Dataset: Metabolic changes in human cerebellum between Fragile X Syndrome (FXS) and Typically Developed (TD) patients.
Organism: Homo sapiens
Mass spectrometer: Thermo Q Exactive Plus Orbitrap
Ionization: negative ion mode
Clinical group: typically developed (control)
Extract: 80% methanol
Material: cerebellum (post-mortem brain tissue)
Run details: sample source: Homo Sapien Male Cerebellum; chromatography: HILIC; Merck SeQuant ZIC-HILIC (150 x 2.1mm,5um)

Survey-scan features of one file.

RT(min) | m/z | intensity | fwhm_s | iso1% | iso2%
7.21 | 137.033 | 6.8e4 | 10 | - | -
7.21 | 172.954 | 4.1e4 | 12 | - | -
7.21 | 108.019 | 2.8e4 | 6 | - | -
7.21 | 113.034 | 2.7e4 | 63 | - | -
7.21 | 206.103 | 2.6e4 | 7 | - | -
7.21 | 206.030 | 2.6e4 | 29 | - | -
7.21 | 293.049 | 6.2e4 | 7 | - | -
7.23 | 217.952 | 1.1e5 | 10 | - | -
7.23 | 327.057 | 9.0e4 | 9 | 11 | -
7.23 | 315.094 | 7.6e4 | 7 | 21 | -
7.24 | 358.898 | 2.9e4 | 12 | - | -
7.26 | 234.955 | 1.1e5 | 12 | - | -
7.26 | 287.052 | 5.6e4 | 10 | 16 | -
7.26 | 135.944 | 3.1e4 | 41 | - | -
7.28 | 242.115 | 1.2e5 | 13 | 12 | -
7.28 | 246.110 | 1.1e5 | 24 | - | -
7.28 | 73.028 | 9.5e4 | 112 | - | -
7.28 | 272.173 | 7.5e4 | 15 | - | -
7.28 | 241.094 | 6.5e4 | 17 | 7 | -
7.28 | 290.089 | 3.7e4 | 15 | - | -
7.28 | 93.000 | 3.2e4 | 86 | - | -
7.28 | 399.021 | 3.0e4 | 10 | - | -
7.28 | 164.037 | 2.7e4 | 12 | - | -
7.29 | 242.052 | 1.2e5 | 13 | - | -
7.29 | 303.059 | 6.7e4 | 8 | 7 | -
7.31 | 166.012 | 1.3e5 | 10 | - | -
7.31 | 278.982 | 1.2e5 | 13 | - | -
7.31 | 395.026 | 4.9e4 | 8 | 13 | -
7.31 | 253.093 | 4.9e4 | 12 | - | -
7.31 | 236.005 | 4.4e4 | 25 | - | -
7.31 | 429.032 | 4.0e4 | 10 | 10 | 40
7.31 | 264.952 | 3.1e4 | 7 | - | -
7.31 | 116.932 | 2.7e4 | 13 | - | -
7.31 | 200.895 | 2.7e4 | 29 | - | -
7.31 | 182.854 | 2.5e4 | 38 | - | -
7.33 | 120.065 | 1.3e5 | 9 | - | -
7.33 | 335.050 | 9.8e4 | 7 | 10 | -
7.33 | 189.003 | 5.9e4 | 9 | - | -
7.33 | 152.995 | 5.0e4 | 13 | - | -
7.33 | 164.038 | 3.9e4 | 7 | - | -
7.33 | 97.039 | 3.2e4 | 42 | - | -
7.33 | 192.911 | 3.2e4 | 15 | - | -
7.33 | 204.913 | 3.1e4 | 31 | - | -
7.33 | 122.024 | 2.9e4 | 104 | - | -
7.33 | 147.029 | 2.7e4 | 10 | - | -
7.33 | 196.903 | 2.6e4 | 12 | - | -
7.35 | 145.051 | 2.2e5 | 6 | - | -
7.35 | 146.965 | 1.7e5 | 9 | - | -
7.35 | 102.055 | 1.2e5 | 13 | - | -
7.35 | 130.040 | 7.8e4 | 6 | - | -
7.35 | 91.029 | 7.7e4 | 13 | - | -
7.35 | 136.051 | 7.1e4 | 15 | - | -
7.35 | 122.035 | 6.8e4 | 6 | - | -
7.35 | 186.078 | 6.6e4 | 18 | - | -
7.35 | 118.040 | 6.1e4 | 15 | - | -
7.35 | 105.045 | 6.0e4 | 9 | - | -
7.35 | 147.067 | 5.5e4 | 6 | - | -
7.35 | 177.077 | 5.2e4 | 6 | - | -
7.35 | 124.051 | 4.4e4 | 4 | - | -
7.35 | 144.056 | 4.2e4 | 6 | - | -
7.35 | 173.046 | 4.1e4 | 4 | - | -
7.35 | 138.909 | 3.9e4 | 32 | - | -
7.35 | 187.061 | 3.6e4 | 12 | - | -
7.35 | 230.017 | 3.6e4 | 7 | - | -
7.35 | 108.019 | 3.6e4 | 4 | - | -
7.35 | 110.035 | 3.3e4 | 7 | - | -
7.35 | 169.086 | 3.3e4 | 77 | - | -
7.35 | 136.918 | 3.0e4 | 36 | - | -
7.35 | 201.906 | 2.9e4 | 16 | - | -
7.35 | 184.062 | 2.9e4 | 9 | - | -
7.35 | 146.071 | 2.9e4 | 6 | - | -
7.35 | 111.055 | 2.6e4 | 22 | - | -
7.35 | 125.035 | 2.5e4 | 10 | - | -
7.36 | 267.947 | 3.5e4 | 10 | - | -
7.38 | 182.031 | 5.9e4 | 12 | - | -
7.38 | 110.024 | 2.7e4 | 39 | - | -
7.38 | 166.957 | 2.6e4 | 7 | - | -
7.40 | 244.167 | 2.0e5 | 13 | - | -
7.40 | 193.942 | 8.9e4 | 29 | - | -
7.40 | 211.001 | 4.3e4 | 9 | - | -
7.40 | 220.147 | 3.7e4 | 4 | - | -
7.40 | 201.113 | 2.5e4 | 10 | - | -
7.43 | 115.039 | 1.5e5 | 6 | - | -
7.43 | 272.063 | 1.2e5 | 9 | 10 | -
7.43 | 149.045 | 5.6e4 | 12 | - | -
7.43 | 195.938 | 5.1e4 | 9 | - | -
7.43 | 122.966 | 3.0e4 | 31 | - | -
7.43 | 344.969 | 1.4e5 | 8 | 15 | -
7.45 | 180.841 | 1.4e5 | 12 | - | -
7.45 | 201.088 | 1.4e5 | 15 | - | -
7.45 | 140.918 | 5.9e4 | 10 | - | -
7.45 | 202.943 | 5.4e4 | 20 | - | -
7.45 | 272.944 | 5.1e4 | 7 | - | -
7.45 | 270.946 | 4.7e4 | 7 | - | -
7.45 | 158.045 | 4.0e4 | 10 | - | -
7.45 | 204.938 | 2.7e4 | 6 | - | -
7.45 | 340.796 | 2.5e4 | 15 | - | -
7.48 | 78.918 | 1.6e5 | 10 | - | -
7.48 | 178.843 | 1.5e5 | 12 | - | -
7.48 | 80.916 | 1.4e5 | 12 | - | -
7.48 | 142.916 | 6.2e4 | 10 | - | -
7.48 | 288.993 | 5.7e4 | 10 | - | -
7.48 | 290.991 | 5.6e4 | 10 | - | -
7.48 | 331.556 | 4.1e4 | 11 | - | -
7.48 | 267.025 | 4.0e4 | 9 | - | -
7.48 | 378.098 | 3.0e4 | 13 | - | -
7.50 | 136.897 | 8.1e4 | 6 | - | -
7.50 | 134.887 | 7.7e4 | 10 | - | -
7.50 | 665.122 | 7.6e4 | 12 | 21 | -
7.50 | 203.053 | 7.4e4 | 20 | - | -
7.50 | 303.002 | 3.1e4 | 7 | - | -
7.50 | 111.044 | 2.9e4 | 9 | - | -
7.51 | 260.998 | 9.7e4 | 9 | 11 | 98
7.53 | 145.061 | 1.1e5 | 18 | - | -
7.53 | 263.071 | 6.8e4 | 9 | 5 | -
7.53 | 346.056 | 6.4e4 | 10 | 11 | -
7.53 | 239.030 | 6.0e4 | 13 | - | -
7.53 | 572.081 | 3.4e4 | 10 | 18 | -
7.55 | 195.810 | 1.9e5 | 13 | - | -
7.55 | 199.804 | 1.4e5 | 13 | - | -
7.55 | 91.029 | 7.4e4 | 10 | - | -
7.55 | 344.886 | 4.4e4 | 10 | - | -
7.55 | 696.145 | 3.9e4 | 15 | - | -
7.55 | 126.899 | 3.7e4 | 10 | - | -
7.55 | 272.969 | 3.4e4 | 13 | - | -
7.55 | 310.014 | 2.7e4 | 7 | - | -
7.55 | 228.993 | 1.8e5 | 18 | 8 | -
7.57 | 157.862 | 1.6e5 | 10 | - | -
7.57 | 345.883 | 1.6e5 | 10 | 21 | 22
7.57 | 246.057 | 1.6e5 | 11 | - | -
7.57 | 176.836 | 1.3e5 | 10 | - | -
7.57 | 144.865 | 1.1e5 | 10 | - | -
7.57 | 315.855 | 9.2e4 | 10 | 22 | 71
7.57 | 270.797 | 8.9e4 | 10 | - | -
7.57 | 146.862 | 8.6e4 | 9 | - | -
7.57 | 174.860 | 8.5e4 | 10 | - | -
7.57 | 272.794 | 8.1e4 | 10 | - | -
7.57 | 182.861 | 5.8e4 | 10 | - | -
7.57 | 226.012 | 5.4e4 | 16 | - | -
7.57 | 211.908 | 4.2e4 | 15 | - | -
7.57 | 175.839 | 4.1e4 | 10 | - | -
7.57 | 234.820 | 4.0e4 | 13 | - | -
7.57 | 341.929 | 3.0e4 | 5 | - | -
7.57 | 191.857 | 3.0e4 | 6 | - | -
7.57 | 180.855 | 2.9e4 | 6 | - | -
7.57 | 277.087 | 2.8e4 | 15 | - | -
7.57 | 213.879 | 2.5e4 | 7 | - | -
7.57 | 304.016 | 2.4e4 | 10 | - | -
7.58 | 230.801 | 3.1e4 | 7 | - | -
7.58 | 377.086 | 3.1e4 | 13 | - | -
7.58 | 342.927 | 2.8e4 | 6 | - | -
7.60 | 154.868 | 2.0e5 | 10 | - | -
7.60 | 92.927 | 1.6e5 | 10 | - | -
7.60 | 200.806 | 1.5e5 | 9 | - | -
7.60 | 94.924 | 1.4e5 | 10 | - | -
7.60 | 166.835 | 1.3e5 | 9 | - | -
7.60 | 180.859 | 1.3e5 | 10 | - | -
7.60 | 167.833 | 1.2e5 | 10 | - | -
7.60 | 156.865 | 1.2e5 | 10 | - | -
7.60 | 198.809 | 1.2e5 | 7 | - | -
7.60 | 177.859 | 8.8e4 | 10 | - | -
7.60 | 178.858 | 8.8e4 | 10 | - | -
7.60 | 151.873 | 8.2e4 | 10 | - | -
7.60 | 202.803 | 7.4e4 | 7 | - | -
7.60 | 176.858 | 6.9e4 | 9 | - | -
7.60 | 248.054 | 5.8e4 | 11 | - | -
7.60 | 168.831 | 5.7e4 | 9 | - | -
7.60 | 182.856 | 5.7e4 | 7 | - | -
7.60 | 179.859 | 4.8e4 | 10 | - | -
7.60 | 108.901 | 4.8e4 | 10 | - | -
7.60 | 236.799 | 4.5e4 | 4 | - | -
7.60 | 169.833 | 4.4e4 | 9 | - | -
7.60 | 344.928 | 3.9e4 | 6 | - | -
7.60 | 144.875 | 3.8e4 | 9 | - | -
7.60 | 231.803 | 3.8e4 | 6 | - | -
7.60 | 234.803 | 3.7e4 | 7 | - | -
7.60 | 233.799 | 3.6e4 | 4 | - | -
7.60 | 228.804 | 3.6e4 | 4 | - | -
7.60 | 255.822 | 3.4e4 | 13 | - | -
7.60 | 110.898 | 3.2e4 | 9 | - | -
7.60 | 171.831 | 2.9e4 | 6 | - | -
7.60 | 94.992 | 2.7e4 | 26 | - | -
7.60 | 228.009 | 2.6e4 | 12 | - | -
7.60 | 328.897 | 3.3e4 | 6 | - | -
7.60 | 325.898 | 3.3e4 | 5 | - | -
7.60 | 232.801 | 2.5e4 | 6 | - | -
7.62 | 173.842 | 5.1e4 | 12 | - | -
7.62 | 134.945 | 4.2e4 | 9 | - | -
7.62 | 134.912 | 3.5e4 | 9 | - | -
7.62 | 326.896 | 3.2e4 | 6 | - | -
7.62 | 189.861 | 2.9e4 | 10 | - | -
7.62 | 108.899 | 2.9e4 | 13 | - | -
7.65 | 209.066 | 1.6e5 | 19 | - | -
7.65 | 253.794 | 4.0e4 | 4 | - | -
7.65 | 119.946 | 3.8e4 | 16 | - | -
7.65 | 248.044 | 3.3e4 | 13 | - | -
7.65 | 191.056 | 2.5e4 | 16 | - | -
7.65 | 326.065 | 2.9e4 | 9 | 15 | 52
7.67 | 119.034 | 9.1e4 | 28 | - | -
7.67 | 208.985 | 3.8e4 | 18 | - | -
7.67 | 123.901 | 2.5e4 | 13 | - | -
7.67 | 167.044 | 2.4e4 | 16 | - | -
7.70 | 195.938 | 2.5e4 | 12 | - | -
7.72 | 215.032 | 2.2e5 | 25 | - | -
7.72 | 275.054 | 2.2e5 | 11 | 13 | 33
7.72 | 109.040 | 1.8e5 | 9 | - | -
7.72 | 107.035 | 1.8e5 | 9 | - | -
7.72 | 234.872 | 8.2e4 | 19 | - | -
7.72 | 217.030 | 7.2e4 | 26 | - | -
7.72 | 91.029 | 6.0e4 | 6 | - | -
7.72 | 122.035 | 6.0e4 | 6 | - | -
7.72 | 136.051 | 5.6e4 | 6 | - | -
7.72 | 273.121 | 4.8e4 | 19 | - | -
7.72 | 92.024 | 4.3e4 | 9 | - | -
7.72 | 82.028 | 4.1e4 | 23 | - | -
7.72 | 107.043 | 3.8e4 | 7 | - | -
7.72 | 239.115 | 3.3e4 | 7 | - | -
7.72 | 134.912 | 3.2e4 | 19 | - | -
7.72 | 190.858 | 2.9e4 | 6 | - | -
7.72 | 201.906 | 2.7e4 | 12 | - | -
7.72 | 97.039 | 2.7e4 | 7 | - | -
7.72 | 118.040 | 2.6e4 | 6 | - | -
7.73 | 290.089 | 2.0e5 | 10 | 14 | -
7.73 | 280.997 | 1.0e5 | 22 | 11 | -
7.75 | 244.067 | 1.1e5 | 10 | - | -
7.75 | 92.928 | 1.0e5 | 20 | - | -
7.75 | 202.083 | 6.8e4 | 39 | - | -
7.75 | 116.958 | 5.6e4 | 143 | - | -
7.75 | 327.003 | 4.9e4 | 10 | 7 | -
7.75 | 258.157 | 4.4e4 | 10 | - | -
7.75 | 114.019 | 2.9e4 | 23 | - | -
7.75 | 137.035 | 2.8e4 | 6 | - | -
7.75 | 83.013 | 2.7e4 | 10 | - | -
7.75 | 206.046 | 2.7e4 | 7 | - | -
7.75 | 183.102 | 2.7e4 | 16 | - | -
7.75 | 250.018 | 2.6e4 | 9 | - | -
7.75 | 308.992 | 6.6e4 | 10 | 8 | -
7.75 | 245.125 | 4.3e4 | 11 | - | -
7.77 | 130.094 | 6.8e4 | 179 | - | -
7.77 | 309.077 | 4.5e4 | 9 | - | -
7.77 | 339.003 | 3.2e4 | 14 | - | -
7.77 | 344.110 | 2.9e4 | 12 | - | -
7.77 | 234.839 | 2.8e4 | 13 | - | -
7.79 | 161.056 | 2.0e5 | 23 | - | -
7.79 | 101.060 | 1.6e5 | 108 | - | -
7.79 | 118.926 | 1.6e5 | 13 | - | -
7.79 | 74.023 | 1.4e5 | 12 | - | -
7.79 | 189.087 | 1.3e5 | 10 | - | -
7.79 | 195.905 | 1.0e5 | 16 | - | -
7.79 | 146.965 | 9.3e4 | 17 | - | -
7.79 | 230.067 | 8.3e4 | 11 | - | -
7.79 | 228.099 | 5.9e4 | 13 | - | -
7.79 | 139.006 | 3.0e4 | 12 | - | -
7.79 | 110.975 | 2.5e4 | 9 | - | -
7.79 | 213.088 | 2.5e4 | 9 | - | -
7.80 | 357.013 | 9.4e4 | 9 | 14 | -
7.82 | 100.932 | 1.9e5 | 4 | - | -
7.82 | 330.081 | 6.5e4 | 9 | 19 | -
7.82 | 161.913 | 6.0e4 | 16 | - | -
7.82 | 145.086 | 4.1e4 | 147 | - | -
7.82 | 93.000 | 3.1e4 | 26 | - | -
7.82 | 200.053 | 2.7e4 | 6 | - | -
7.82 | 617.205 | 2.5e4 | 7 | - | -
7.82 | 100.003 | 2.5e4 | 20 | - | -
7.82 | 408.024 | 1.2e5 | 8 | 22 | -
7.82 | 391.022 | 2.6e4 | 13 | - | -
7.84 | 88.039 | 2.2e5 | 6 | - | -
7.84 | 300.130 | 8.1e4 | 12 | 10 | -
7.84 | 193.976 | 5.8e4 | 10 | - | -
7.84 | 426.035 | 5.7e4 | 7 | 16 | -
7.84 | 91.930 | 4.9e4 | 25 | - | -
7.84 | 158.043 | 4.8e4 | 7 | - | -
7.84 | 260.982 | 4.4e4 | 10 | - | -
7.84 | 404.105 | 4.2e4 | 10 | 33 | -
7.84 | 290.993 | 3.4e4 | 10 | - | -
7.84 | 449.139 | 3.4e4 | 6 | - | -
7.84 | 172.142 | 3.4e4 | 77 | - | -
7.84 | 219.991 | 3.3e4 | 10 | - | -
7.84 | 132.922 | 3.3e4 | 7 | - | -
7.84 | 192.911 | 3.0e4 | 16 | - | -
7.84 | 274.998 | 2.9e4 | 10 | - | -
7.84 | 168.102 | 2.6e4 | 6 | - | -
7.84 | 122.032 | 2.5e4 | 47 | - | -
7.84 | 140.032 | 2.5e4 | 7 | - | -
7.85 | 293.029 | 1.1e5 | 7 | - | -
7.85 | 325.089 | 1.1e5 | 9 | 12 | -
7.85 | 235.961 | 2.7e4 | 7 | - | -
7.87 | 115.920 | 1.8e5 | 10 | - | -
7.87 | 259.091 | 1.8e5 | 7 | 12 | -
7.87 | 217.976 | 1.7e5 | 9 | - | -
7.87 | 191.981 | 1.6e5 | 10 | - | -
7.87 | 328.125 | 1.5e5 | 10 | 17 | -
7.87 | 173.986 | 1.5e5 | 9 | - | -
7.87 | 99.925 | 1.4e5 | 163 | - | -
7.87 | 203.028 | 1.3e5 | 10 | - | -
7.87 | 232.094 | 1.2e5 | 33 | 17 | -
7.87 | 149.045 | 5.3e4 | 16 | - | -
7.87 | 174.076 | 4.7e4 | 7 | - | -
7.87 | 412.087 | 4.4e4 | 6 | 21 | 41
7.87 | 295.025 | 3.9e4 | 8 | - | -
7.87 | 279.982 | 3.8e4 | 10 | - | -
7.87 | 101.933 | 3.7e4 | 10 | - | -
7.87 | 156.975 | 2.8e4 | 9 | - | -
7.87 | 255.019 | 2.6e4 | 12 | - | -
7.87 | 257.969 | 2.5e4 | 7 | - | -
7.89 | 358.136 | 2.0e5 | 9 | 15 | 3
7.89 | 239.077 | 1.1e5 | 12 | - | -
7.89 | 131.045 | 7.7e4 | 17 | - | -
7.89 | 424.099 | 5.5e4 | 5 | - | -
7.89 | 72.008 | 4.6e4 | 23 | - | -
7.89 | 460.168 | 4.4e4 | 7 | - | -
7.89 | 100.039 | 3.7e4 | 56 | - | -
7.89 | 91.029 | 3.0e4 | 9 | - | -
7.89 | 83.013 | 3.0e4 | 7 | - | -
7.89 | 200.973 | 3.0e4 | 9 | - | -
7.89 | 309.095 | 2.9e4 | 9 | - | -
7.89 | 126.055 | 2.8e4 | 6 | - | -
7.89 | 188.067 | 2.7e4 | 22 | - | -
7.90 | 310.078 | 1.5e5 | 9 | - | -
7.90 | 329.040 | 1.5e5 | 7 | - | -
7.90 | 292.068 | 9.8e4 | 9 | 8 | -
7.90 | 331.036 | 5.7e4 | 7 | - | -
7.90 | 461.150 | 3.6e4 | 8 | - | -
7.90 | 295.103 | 2.6e4 | 7 | - | -
7.91 | 271.103 | 1.7e5 | 6 | 8 | -
7.91 | 228.064 | 8.1e4 | 12 | - | -
7.91 | 258.065 | 6.6e4 | 7 | - | -
7.91 | 217.119 | 6.4e4 | 10 | - | -
7.91 | 288.120 | 5.2e4 | 13 | - | -
7.91 | 163.976 | 4.4e4 | 6 | - | -
7.91 | 430.157 | 3.3e4 | 6 | - | -
7.91 | 305.040 | 3.1e4 | 7 | - | -
7.91 | 287.077 | 3.0e4 | 7 | - | -
7.91 | 334.126 | 2.9e4 | 11 | - | -
7.91 | 170.045 | 2.8e4 | 13 | - | -
7.91 | 97.039 | 2.5e4 | 9 | - | -
7.92 | 228.990 | 1.0e5 | 13 | - | -
7.94 | 130.086 | 1.6e5 | 54 | - | -
7.94 | 365.051 | 6.9e4 | 9 | - | -
7.94 | 307.114 | 5.1e4 | 9 | - | -
7.94 | 269.980 | 4.1e4 | 7 | - | -
7.94 | 113.060 | 3.6e4 | 72 | - | -
7.94 | 211.001 | 3.1e4 | 9 | - | -
7.94 | 436.110 | 5.1e4 | 5 | - | -
7.96 | 436.165 | 6.2e4 | 15 | - | -
7.96 | 169.123 | 4.4e4 | 200 | - | -
7.96 | 94.028 | 3.0e4 | 16 | - | -
7.96 | 134.035 | 2.8e4 | 11 | - | -
7.96 | 172.105 | 2.5e4 | 6 | - | -
7.97 | 253.988 | 4.6e4 | 24 | - | -
7.99 | 341.051 | 1.4e5 | 11 | - | -
7.99 | 215.039 | 1.3e5 | 17 | - | -
7.99 | 311.038 | 5.4e4 | 9 | 6 | -
7.99 | 203.992 | 3.9e4 | 11 | - | -
7.99 | 472.121 | 3.7e4 | 10 | 33 | 44
7.99 | 353.090 | 3.4e4 | 10 | - | -
7.99 | 195.041 | 3.0e4 | 6 | - | -
7.99 | 238.108 | 2.5e4 | 27 | - | -
7.99 | 370.147 | 2.5e4 | 14 | - | -
7.99 | 253.131 | 7.3e4 | 11 | 10 | -
8.01 | 143.915 | 1.5e5 | 64 | - | -
8.01 | 247.963 | 1.1e5 | 10 | - | -
8.01 | 103.998 | 9.1e4 | 78 | - | -
8.01 | 139.984 | 8.1e4 | 16 | - | -
8.01 | 442.168 | 3.9e4 | 11 | - | -
8.01 | 449.119 | 3.8e4 | 13 | - | -
8.01 | 183.967 | 3.7e4 | 158 | - | -
8.01 | 340.136 | 2.7e4 | 10 | - | -
8.01 | 135.944 | 2.7e4 | 9 | - | -
8.01 | 473.182 | 2.7e4 | 11 | - | -
8.01 | 494.202 | 2.7e4 | 7 | - | -
8.01 | 138.019 | 2.6e4 | 17 | - | -
8.01 | 330.141 | 6.4e4 | 12 | 11 | -
8.01 | 335.065 | 4.3e4 | 13 | 14 | -
8.03 | 131.058 | 2.0e5 | 10 | - | -
8.03 | 299.088 | 2.0e5 | 14 | 7 | -
8.03 | 341.150 | 1.6e5 | 16 | - | -
8.03 | 654.341 | 9.1e4 | 10 | - | -
8.03 | 206.030 | 7.6e4 | 30 | - | -
8.03 | 168.017 | 7.4e4 | 16 | - | -
8.03 | 88.012 | 7.3e4 | 9 | - | -
8.03 | 343.047 | 5.8e4 | 13 | - | -
8.03 | 231.985 | 4.9e4 | 16 | - | -
8.03 | 214.044 | 4.3e4 | 16 | - | -
8.03 | 137.060 | 4.1e4 | 195 | - | -
8.03 | 137.035 | 3.2e4 | 37 | - | -
8.03 | 264.966 | 2.6e4 | 17 | - | -
8.04 | 299.030 | 4.9e4 | 10 | - | -
8.06 | 392.201 | 1.7e5 | 10 | 13 | -
8.06 | 230.013 | 1.3e5 | 10 | - | -
8.06 | 472.179 | 8.7e4 | 13 | - | -
8.06 | 261.979 | 7.9e4 | 13 | 7 | -
8.06 | 448.121 | 7.6e4 | 13 | - | -
8.06 | 88.066 | 7.2e4 | 10 | - | -
8.06 | 311.129 | 6.6e4 | 11 | - | -
8.06 | 230.987 | 6.5e4 | 11 | - | -
8.06 | 97.027 | 6.4e4 | 10 | - | -
8.06 | 242.080 | 6.3e4 | 10 | 7 | -
8.06 | 88.047 | 6.2e4 | 7 | - | -
8.06 | 259.105 | 6.0e4 | 26 | 8 | -
